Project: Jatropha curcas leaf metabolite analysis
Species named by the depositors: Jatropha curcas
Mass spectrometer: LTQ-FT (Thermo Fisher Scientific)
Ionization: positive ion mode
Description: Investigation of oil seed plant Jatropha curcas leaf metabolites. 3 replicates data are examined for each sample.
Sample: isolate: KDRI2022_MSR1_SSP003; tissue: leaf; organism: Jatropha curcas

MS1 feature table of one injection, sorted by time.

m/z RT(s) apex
810.402 125 1.0e4
609.274 125 8.1e3
810.374 125 6.8e3
821.409 125 4.0e3
810.905 202 4.5e3
811.422 202 3.3e3
609.273 251 5.3e3
304.645 302 2.0e4
631.267 302 1.4e4
304.636 302 1.4e4
832.405 302 8.3e3
811.909 302 5.9e3
1125.663 302 5.9e3
607.259 302 5.7e3
405.203 302 4.7e3
405.454 302 2.6e3
547.936 305 8.2e3
562.337 305 4.4e3
818.984 307 1.8e4
817.990 307 1.0e4
816.970 307 8.8e3
816.942 307 8.4e3
814.945 307 7.5e3
814.973 307 7.4e3
309.991 307 6.9e3
309.995 307 4.1e3
812.949 307 3.6e3
1126.690 307 2.9e3
304.634 309 3.4e3
271.189 310 1.2e4
553.595 312 4.7e3
377.041 314 8.0e3
324.207 318 2.9e3
810.901 320 1.2e4
379.039 320 8.7e3
469.354 320 7.5e3
1118.723 320 7.5e3
553.261 320 7.3e3
625.276 320 6.8e3
266.233 320 5.7e3
